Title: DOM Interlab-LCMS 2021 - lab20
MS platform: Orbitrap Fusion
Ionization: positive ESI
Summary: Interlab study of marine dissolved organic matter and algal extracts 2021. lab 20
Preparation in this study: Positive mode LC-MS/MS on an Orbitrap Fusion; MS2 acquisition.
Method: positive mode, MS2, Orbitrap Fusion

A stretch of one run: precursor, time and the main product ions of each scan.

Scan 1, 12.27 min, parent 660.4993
144.064 ... 6 / 148.013 ... 5 / 148.019 ... 8 / 148.025 ... 9 / 148.031 ... 13 / 148.038 ... 19 / 148.044 ... 10 / 148.050 ... 8 / 148.056 ... 7 / 186.183 ... 11 / 264.901 ... 5 / 266.281 ... 8 / 284.292 ... 21 / 302.301 ... 8 / 343.123 ... 5 / 371.159 ... 9 / 372.161 ... 15 / 376.411 ... 6 / 392.981 ... 6 / 434.431 ... 7 / 452.441 ... 100 / 470.451 ... 61 / 489.882 ... 5 / 507.968 ... 5 / 601.522 ... 5 / 620.630 ... 6 / 642.499 ... 10 / 660.496 ... 15

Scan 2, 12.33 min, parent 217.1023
127.100 ... 1 / 130.928 ... 1 / 152.993 ... 2 / 176.124 ... 4 / 200.998 ... 2 / 217.102 ... 100

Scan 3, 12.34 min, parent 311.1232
120.990 ... 10 / 125.950 ... 5 / 136.060 ... 5 / 142.937 ... 73 / 200.105 ... 10 / 210.833 ... 7 / 217.073 ... 11 / 270.275 ... 13 / 311.124 ... 100

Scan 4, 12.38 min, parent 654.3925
148.018 ... 7 / 148.024 ... 9 / 148.030 ... 11 / 148.036 ... 20 / 148.043 ... 10 / 148.048 ... 11 / 148.055 ... 8 / 198.071 ... 16 / 247.914 ... 4 / 258.101 ... 4 / 271.259 ... 5 / 300.024 ... 4 / 301.222 ... 4 / 311.122 ... 18 / 316.751 ... 5 / 339.324 ... 5 / 343.127 ... 12 / 359.176 ... 5 / 361.251 ... 4 / 362.302 ... 5 / 410.060 ... 4 / 428.681 ... 4 / 478.065 ... 5 / 479.308 ... 6 / 486.242 ... 5 / 574.675 ... 5 / 580.256 ... 5 / 654.389 ... 100

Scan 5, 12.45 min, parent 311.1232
121.031 ... 5 / 134.937 ... 6 / 142.937 ... 94 / 148.165 ... 12 / 156.131 ... 7 / 182.084 ... 13 / 204.837 ... 15 / 255.767 ... 13 / 311.125 ... 100

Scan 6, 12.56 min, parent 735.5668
216.193 ... 9 / 266.281 ... 9 / 284.291 ... 16 / 464.441 ... 8 / 482.451 ... 100 / 500.462 ... 77 / 672.497 ... 3 / 690.506 ... 2

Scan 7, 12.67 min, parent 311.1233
139.979 ... 13 / 142.937 ... 66 / 148.020 ... 42 / 148.026 ... 64 / 148.032 ... 79 / 148.038 ... 100 / 148.044 ... 59 / 148.050 ... 45 / 148.056 ... 27 / 170.941 ... 27 / 193.012 ... 26 / 233.222 ... 27 / 248.985 ... 17 / 261.219 ... 35 / 311.122 ... 89

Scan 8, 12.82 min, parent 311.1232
159.180 ... 36 / 202.926 ... 25 / 221.843 ... 32 / 249.855 ... 35 / 270.274 ... 34 / 311.122 ... 100

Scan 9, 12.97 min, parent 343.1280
130.046 ... 5 / 198.115 ... 11 / 252.066 ... 11 / 302.805 ... 11 / 329.945 ... 10 / 343.127 ... 100

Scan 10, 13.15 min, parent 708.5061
383.136 ... 6 / 439.198 ... 28 / 495.260 ... 100 / 551.322 ... 67 / 607.385 ... 65 / 663.447 ... 92 / 708.503 ... 9

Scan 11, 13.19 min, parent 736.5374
148.020 ... 15 / 148.027 ... 21 / 148.032 ... 32 / 148.039 ... 31 / 148.045 ... 21 / 148.051 ... 14 / 271.742 ... 10 / 295.054 ... 12 / 312.903 ... 10 / 346.872 ... 8 / 361.970 ... 9 / 383.138 ... 13 / 405.036 ... 9 / 439.199 ... 20 / 440.940 ... 9 / 495.260 ... 100 / 511.487 ... 9 / 534.117 ... 9 / 537.610 ... 9 / 551.322 ... 49 / 598.315 ... 10 / 607.385 ... 54 / 637.618 ... 9 / 663.447 ... 87 / 667.778 ... 9 / 674.306 ... 10 / 674.370 ... 10 / 736.542 ... 17

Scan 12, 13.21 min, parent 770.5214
204.102 ... 4 / 217.026 ... 4 / 218.139 ... 4 / 233.009 ... 5 / 269.942 ... 4 / 280.913 ... 4 / 306.818 ... 4 / 307.986 ... 5 / 319.320 ... 4 / 323.678 ... 4 / 370.269 ... 4 / 374.252 ... 4 / 383.134 ... 6 / 415.283 ... 5 / 421.798 ... 4 / 425.728 ... 4 / 427.306 ... 5 / 439.198 ... 38 / 463.280 ... 5 / 478.001 ... 4 / 495.260 ... 100 / 551.323 ... 62 / 607.384 ... 72 / 663.447 ... 90 / 673.352 ... 4 / 685.429 ... 17 / 702.586 ... 4 / 761.866 ... 4

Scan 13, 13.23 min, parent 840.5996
136.110 ... 3 / 178.157 ... 100 / 183.235 ... 2 / 271.718 ... 2 / 287.286 ... 3 / 292.212 ... 3 / 366.373 ... 3 / 374.840 ... 3 / 399.709 ... 3 / 404.770 ... 2 / 419.043 ... 3 / 439.197 ... 13 / 460.388 ... 2 / 464.191 ... 2 / 495.260 ... 45 / 499.470 ... 2 / 551.323 ... 35 / 551.369 ... 3 / 607.385 ... 34 / 614.070 ... 2 / 654.565 ... 3 / 663.447 ... 42 / 683.540 ... 2 / 687.437 ... 3 / 727.472 ... 2 / 772.643 ... 24 / 792.447 ... 2 / 796.625 ... 3

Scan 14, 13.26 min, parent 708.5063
383.137 ... 7 / 439.198 ... 28 / 495.260 ... 100 / 551.322 ... 65 / 607.385 ... 63 / 663.447 ... 94 / 708.501 ... 10

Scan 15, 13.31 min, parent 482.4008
133.084 ... 36 / 148.014 ... 3 / 148.019 ... 5 / 148.025 ... 5 / 148.031 ... 8 / 148.037 ... 12 / 148.043 ... 7 / 148.049 ... 5 / 148.055 ... 3 / 148.061 ... 3 / 177.110 ... 18 / 239.145 ... 5 / 239.237 ... 3 / 283.172 ... 100 / 294.864 ... 3 / 328.748 ... 3 / 341.845 ... 3 / 373.914 ... 4 / 419.882 ... 3 / 443.962 ... 3 / 445.384 ... 3 / 466.011 ... 3 / 482.397 ... 5

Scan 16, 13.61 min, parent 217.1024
129.122 ... 1 / 149.118 ... 1 / 176.124 ... 4 / 193.802 ... 2 / 217.102 ... 100

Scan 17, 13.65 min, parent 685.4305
169.792 ... 3 / 243.893 ... 3 / 269.138 ... 2 / 277.767 ... 3 / 278.270 ... 3 / 285.009 ... 3 / 330.762 ... 3 / 359.024 ... 6 / 360.025 ... 3 / 396.831 ... 3 / 429.084 ... 3 / 430.086 ... 5 / 445.074 ... 3 / 447.246 ... 3 / 489.272 ... 3 / 509.715 ... 3 / 552.181 ... 3 / 603.462 ... 2 / 605.418 ... 5 / 635.055 ... 3 / 651.087 ... 3 / 682.664 ... 3 / 685.429 ... 100

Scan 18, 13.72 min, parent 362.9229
148.016 ... 4 / 148.022 ... 5 / 148.028 ... 5 / 148.034 ... 12 / 148.040 ... 7 / 148.046 ... 6 / 148.052 ... 4 / 148.064 ... 2 / 158.962 ... 100 / 184.039 ... 3 / 199.078 ... 3 / 226.949 ... 34 / 253.888 ... 2 / 270.850 ... 2 / 299.254 ... 4 / 323.798 ... 3 / 350.321 ... 2

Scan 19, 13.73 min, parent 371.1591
193.859 ... 7 / 205.052 ... 11 / 220.007 ... 14 / 259.184 ... 11 / 285.150 ... 12 / 358.006 ... 13 / 371.160 ... 100

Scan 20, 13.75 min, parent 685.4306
121.951 ... 1 / 163.048 ... 2 / 191.907 ... 3 / 234.186 ... 2 / 246.178 ... 2 / 265.321 ... 2 / 359.023 ... 3 / 362.026 ... 2 / 394.059 ... 3 / 411.769 ... 2 / 430.084 ... 4 / 430.940 ... 2 / 444.394 ... 3 / 506.598 ... 3 / 529.678 ... 2 / 532.614 ... 2 / 547.226 ... 3 / 563.026 ... 2 / 590.045 ... 2 / 602.611 ... 2 / 636.693 ... 2 / 685.429 ... 100

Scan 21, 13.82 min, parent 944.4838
572.456 ... 7 / 740.521 ... 100 / 744.492 ... 21 / 762.502 ... 3

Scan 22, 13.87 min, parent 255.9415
125.985 ... 13 / 132.901 ... 64 / 143.995 ... 12 / 150.911 ... 9 / 158.926 ... 84 / 167.011 ... 7 / 173.927 ... 13 / 176.936 ... 100 / 186.920 ... 13 / 191.937 ... 7 / 194.947 ... 27 / 199.952 ... 68 / 204.908 ... 23 / 204.931 ... 43 / 214.915 ... 10 / 215.122 ... 6 / 217.962 ... 10 / 222.919 ... 7 / 222.941 ... 18 / 227.925 ... 18 / 227.946 ... 42 / 228.135 ... 6 / 232.903 ... 7 / 232.925 ... 93 / 240.978 ... 9 / 245.957 ... 16 / 250.936 ... 38 / 255.941 ... 99

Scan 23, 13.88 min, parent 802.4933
148.008 ... 6 / 148.014 ... 8 / 148.020 ... 10 / 148.027 ... 17 / 148.033 ... 27 / 148.041 ... 19 / 148.047 ... 14 / 148.054 ... 11 / 184.071 ... 25 / 255.161 ... 6 / 308.186 ... 77 / 326.196 ... 90 / 349.212 ... 48 / 368.207 ... 56 / 379.835 ... 6 / 383.186 ... 7 / 409.234 ... 14 / 433.724 ... 7 / 438.212 ... 55 / 479.238 ... 14 / 527.227 ... 6 / 621.347 ... 7 / 691.198 ... 7 / 738.480 ... 32 / 740.190 ... 6 / 756.487 ... 8 / 761.456 ... 23 / 802.491 ... 100

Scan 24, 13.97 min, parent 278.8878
131.084 ... 5 / 145.099 ... 5 / 149.021 ... 100 / 159.078 ... 5 / 159.115 ... 4 / 169.931 ... 5 / 170.930 ... 9 / 173.094 ... 5 / 175.906 ... 3 / 177.088 ... 4 / 187.073 ... 3 / 187.109 ... 3 / 191.104 ... 3 / 201.088 ... 4 / 201.125 ... 4 / 213.920 ... 8 / 214.919 ... 12 / 219.054 ... 5 / 219.099 ... 5 / 227.876 ... 6 / 233.114 ... 4 / 236.936 ... 6 / 237.906 ... 9 / 237.935 ... 8 / 255.872 ... 8 / 260.921 ... 7 / 261.145 ... 4 / 278.889 ... 5

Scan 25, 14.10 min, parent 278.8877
145.099 ... 4 / 148.032 ... 4 / 148.039 ... 5 / 148.045 ... 3 / 149.022 ... 100 / 159.079 ... 3 / 165.884 ... 4 / 169.931 ... 8 / 170.931 ... 11 / 173.094 ... 5 / 175.906 ... 3 / 183.894 ... 3 / 201.089 ... 3 / 213.920 ... 12 / 214.920 ... 18 / 219.054 ... 4 / 219.135 ... 4 / 227.877 ... 5 / 231.930 ... 3 / 232.932 ... 3 / 236.936 ... 4 / 237.905 ... 13 / 237.936 ... 8 / 245.887 ... 3 / 255.877 ... 8 / 260.921 ... 6 / 261.146 ... 3 / 278.892 ... 4

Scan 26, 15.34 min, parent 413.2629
148.024 ... 4 / 167.800 ... 6 / 218.982 ... 7 / 276.944 ... 6 / 281.320 ... 4 / 290.168 ... 7 / 301.137 ... 13 / 316.166 ... 8 / 371.889 ... 7 / 371.991 ... 6 / 405.312 ... 6 / 413.261 ... 100

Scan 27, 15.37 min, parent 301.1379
121.100 ... 9 / 131.084 ... 10 / 134.993 ... 5 / 135.115 ... 11 / 149.058 ... 9 / 158.874 ... 5 / 172.112 ... 6 / 177.089 ... 18 / 191.140 ... 9 / 212.900 ... 10 / 214.207 ... 9 / 227.142 ... 11 / 236.186 ... 12 / 244.921 ... 13 / 254.883 ... 19 / 255.135 ... 10 / 259.028 ... 9 / 283.169 ... 6 / 287.218 ... 10 / 301.138 ... 100

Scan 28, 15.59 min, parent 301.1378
145.099 ... 9 / 149.057 ... 4 / 151.907 ... 5 / 169.945 ... 5 / 177.089 ... 8 / 181.084 ... 5 / 216.100 ... 7 / 236.918 ... 11 / 242.035 ... 9 / 283.129 ... 9 / 301.138 ... 100

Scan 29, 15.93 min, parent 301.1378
131.084 ... 5 / 135.115 ... 7 / 209.078 ... 11 / 237.146 ... 10 / 244.919 ... 11 / 254.885 ... 8 / 262.766 ... 9 / 263.143 ... 5 / 301.138 ... 100

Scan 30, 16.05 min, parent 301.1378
121.063 ... 5 / 121.099 ... 11 / 133.099 ... 10 / 135.079 ... 5 / 161.094 ... 11 / 199.999 ... 10 / 207.916 ... 10 / 209.078 ... 11 / 222.237 ... 11 / 223.094 ... 15 / 223.108 ... 11 / 236.918 ... 11 / 241.083 ... 13 / 254.885 ... 11 / 287.220 ... 11 / 301.138 ... 100

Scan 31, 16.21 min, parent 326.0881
141.021 ... 6 / 148.032 ... 3 / 148.039 ... 3 / 148.044 ... 2 / 159.031 ... 7 / 166.999 ... 4 / 185.010 ... 32 / 203.020 ... 42 / 221.031 ... 9 / 239.056 ... 15 / 257.066 ... 43 / 275.077 ... 2 / 285.061 ... 100 / 303.071 ... 61 / 326.087 ... 6

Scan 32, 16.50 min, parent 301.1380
148.025 ... 12 / 148.031 ... 13 / 148.037 ... 31 / 148.042 ... 13 / 148.047 ... 14 / 148.053 ... 10 / 151.160 ... 4 / 168.134 ... 8 / 173.130 ... 12 / 177.053 ... 8 / 204.896 ... 8 / 209.066 ... 8 / 209.250 ... 8 / 224.114 ... 9 / 230.909 ... 9 / 240.766 ... 9 / 241.156 ... 9 / 244.920 ... 9 / 255.135 ... 10 / 301.138 ... 100

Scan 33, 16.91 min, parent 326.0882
141.021 ... 6 / 148.033 ... 3 / 148.040 ... 2 / 159.031 ... 5 / 166.999 ... 3 / 185.010 ... 31 / 203.020 ... 40 / 221.031 ... 9 / 239.056 ... 9 / 257.066 ... 40 / 275.077 ... 3 / 280.082 ... 3 / 285.061 ... 100 / 303.072 ... 59 / 326.087 ... 5

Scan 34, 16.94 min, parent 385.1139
134.887 ... 4 / 148.020 ... 9 / 148.025 ... 14 / 148.030 ... 12 / 148.036 ... 30 / 148.042 ... 13 / 148.047 ... 10 / 148.052 ... 11 / 185.010 ... 34 / 203.020 ... 100 / 219.099 ... 8 / 221.031 ... 37 / 253.060 ... 7 / 277.346 ... 9 / 289.102 ... 7 / 309.030 ... 7 / 353.229 ... 9 / 385.112 ... 95
